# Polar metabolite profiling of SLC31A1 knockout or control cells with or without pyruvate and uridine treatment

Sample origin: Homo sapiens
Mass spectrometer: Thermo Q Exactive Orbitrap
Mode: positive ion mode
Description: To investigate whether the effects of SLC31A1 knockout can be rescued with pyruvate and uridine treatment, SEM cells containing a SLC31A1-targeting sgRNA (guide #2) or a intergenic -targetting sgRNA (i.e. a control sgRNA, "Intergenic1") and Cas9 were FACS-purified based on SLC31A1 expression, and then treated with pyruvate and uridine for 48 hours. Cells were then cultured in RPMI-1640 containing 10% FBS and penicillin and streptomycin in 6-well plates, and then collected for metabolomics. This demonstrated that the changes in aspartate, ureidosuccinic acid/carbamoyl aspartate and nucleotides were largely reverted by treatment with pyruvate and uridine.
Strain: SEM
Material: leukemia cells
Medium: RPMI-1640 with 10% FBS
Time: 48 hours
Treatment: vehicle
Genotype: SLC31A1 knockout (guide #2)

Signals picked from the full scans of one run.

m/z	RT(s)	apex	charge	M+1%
792.583	95	1.4e6	1	42
766.566	95	1.3e6	1	52
858.591	95	1.0e6	1	52
856.576	95	9.2e5	1	60
794.561	95	8.6e5	1	52
796.577	95	8.5e5	1	56
90.066	95	7.1e5	-	-
89.842	95	6.2e5	-	-
830.564	95	6.2e5	1	63
312.325	95	6.1e5	1	22
700.566	95	5.6e5	-	-
854.560	95	5.1e5	1	71
818.600	95	5.0e5	1	51
86.951	95	4.7e5	-	-
780.582	95	4.3e5	1	47
760.576	97	3.9e7	1	48
786.593	97	2.8e7	1	50
732.549	97	1.9e7	1	44
393.285	97	1.9e7	1	23
758.561	97	1.3e7	1	48
376.258	97	9.6e6	1	22
784.577	97	7.4e6	1	51
434.311	97	3.9e6	1	25
794.598	97	3.1e6	1	51
746.565	97	3.0e6	1	47
163.075	97	2.8e6	1	10
768.581	97	2.6e6	1	51
796.614	97	2.4e6	1	51
730.533	97	2.3e6	1	49
772.576	97	2.0e6	1	50
84.508	97	1.9e6	-	-
756.545	97	1.5e6	1	43
780.546	97	1.4e6	1	55
87.399	97	1.4e6	1	6
352.159	97	1.2e6	1	13
343.152	97	1.1e6	1	21
704.518	97	1.0e6	1	49
81.394	97	1.0e6	-	-
399.249	97	9.8e5	1	17
718.533	97	9.0e5	1	42
716.553	97	7.8e5	1	67
860.606	97	7.4e5	1	50
184.073	97	7.1e5	-	-
84.284	97	6.9e5	-	-
87.510	97	6.7e5	1	14
820.615	97	6.2e5	1	65
800.609	97	6.1e5	1	58
798.592	97	5.9e5	1	55
822.594	97	4.4e5	1	43
421.316	97	4.3e5	1	24
720.547	97	4.3e5	1	38
81.505	97	4.3e5	-	-
692.552	97	4.3e5	1	45
149.060	98	1.2e7	1	11
315.122	98	4.5e6	1	20
332.148	98	4.3e6	1	18
706.532	98	3.6e6	1	42
718.569	98	2.3e6	1	46
311.185	98	1.9e6	1	22
774.592	98	1.6e6	1	47
744.586	98	1.2e6	1	59
84.620	98	9.6e5	-	-
360.179	98	9.3e5	1	21
118.065	98	7.6e5	-	-
105.033	98	4.6e5	-	-
87.623	98	4.5e5	-	-
746.601	99	2.3e6	1	49
178.123	99	7.9e5	1	14
171.138	99	5.8e5	-	-
763.588	101	9.8e5	-	-
862.619	101	8.5e5	1	47
703.568	102	8.2e6	1	44
701.551	102	1.0e6	1	38
309.226	104	5.4e5	1	19
524.371	110	1.3e6	1	30
496.339	110	4.9e5	1	34
788.608	111	1.2e7	1	45
772.613	111	6.6e5	1	56
87.623	111	5.1e5	-	-
720.583	111	4.9e5	-	-
264.078	119	1.3e6	1	17
774.628	119	5.0e5	1	57
335.105	120	3.1e6	1	17
160.043	122	2.4e6	1	7
176.070	122	1.3e6	1	11
228.195	123	2.1e6	1	15
251.185	123	8.4e5	-	-
226.180	128	3.3e6	1	13
244.190	128	2.0e6	1	14
459.067	129	2.6e6	1	24
348.063	131	8.7e5	-	-
212.164	132	6.2e5	1	12
184.060	135	8.7e5	1	10
222.031	135	6.6e5	1	13
445.051	137	6.6e5	1	24
192.159	138	3.5e6	1	8
238.082	138	2.0e6	1	13
239.149	138	1.8e6	1	11
195.076	138	9.1e5	-	-
813.677	138	6.0e5	-	-
256.175	138	5.6e5	-	-
239.066	139	8.7e6	1	10
195.123	144	3.2e6	1	9
213.087	144	9.2e5	1	15
114.091	144	6.3e5	-	-
431.035	145	6.1e5	1	21
167.081	150	2.4e7	1	9
149.071	150	2.6e6	1	10
121.076	150	2.5e6	-	-
190.097	150	8.5e5	1	10
139.087	150	6.9e5	-	-
138.091	151	1.2e6	1	9
366.073	153	2.3e6	1	15
323.086	153	6.9e5	1	15
151.096	155	1.1e6	1	7
417.019	162	8.9e5	1	23
169.097	162	6.0e5	1	10
183.076	165	4.8e5	-	-
155.081	167	2.8e6	1	7
166.097	167	2.2e6	-	-
144.982	167	1.2e6	-	-
102.055	167	9.0e5	-	-
256.093	170	1.1e6	1	11
155.081	171	2.6e6	-	-
123.055	171	1.7e6	1	7
167.081	173	1.5e7	-	-
171.113	174	7.4e5	-	-
313.102	176	6.6e5	-	-
246.170	182	6.0e5	1	14
482.904	182	5.3e5	1	20
878.870	186	1.4e6	1	41
466.905	188	1.8e6	1	17
450.932	189	4.2e6	1	17
873.914	189	2.1e6	1	38
137.071	189	1.6e6	1	7
139.086	191	1.3e6	1	10
289.091	192	4.4e6	1	13
185.092	193	5.5e7	1	9
127.039	193	3.6e6	1	6
477.949	193	1.8e6	-	-
290.086	193	6.9e5	1	11
201.087	193	6.4e5	1	9
170.081	196	1.5e6	1	11
83.060	199	1.0e6	-	-
113.071	204	1.2e6	-	-
232.154	208	1.3e6	1	12
410.939	210	6.0e5	-	-
446.979	213	5.5e6	-	-
447.971	213	3.9e6	1	16
186.076	214	6.4e5	-	-
445.976	222	3.1e7	-	-
232.081	222	4.5e5	-	-
172.060	223	8.9e5	1	9
180.087	229	3.2e6	1	6
343.112	230	2.0e6	1	14
74.060	238	4.7e5	-	-
841.940	241	6.6e5	1	34
257.077	242	2.1e7	1	11
89.996	244	5.2e5	-	-
136.062	248	2.4e6	1	4
143.081	248	2.0e6	-	-
83.060	248	1.0e6	-	-
289.055	254	4.9e6	1	12
814.928	257	4.3e6	1	36
418.960	257	3.0e6	1	16
450.932	257	7.5e5	1	16
114.066	258	8.1e5	1	6
117.085	260	4.8e5	1	5
136.062	261	1.1e6	-	-
148.060	261	8.0e5	-	-
89.996	267	7.1e5	-	-
222.097	276	4.6e5	-	-
148.060	279	1.1e6	-	-
120.065	279	4.8e5	-	-
222.097	284	6.8e5	-	-
166.086	287	4.6e6	1	10
176.113	288	7.8e6	-	-
201.087	288	8.0e5	1	10
175.110	288	6.1e5	-	-
186.076	289	5.4e5	1	11
88.076	289	5.1e5	1	5
129.105	291	4.3e6	-	-
120.081	291	1.7e6	1	7
810.975	292	5.5e6	1	67
202.071	292	1.2e6	1	8
89.996	294	7.4e5	-	-
173.092	297	1.0e6	-	-
130.159	298	6.3e5	1	11
414.004	301	5.1e7	1	17
809.972	301	1.5e7	-	-
812.972	301	1.1e6	1	35
378.967	301	7.6e5	-	-
220.118	304	2.5e6	1	10
173.092	304	1.6e6	1	8
139.119	307	1.1e6	-	-
129.105	315	1.5e6	-	-
148.060	315	6.9e5	-	-
353.115	315	5.6e5	1	21
415.096	316	8.5e5	1	18
132.102	319	8.9e6	-	-
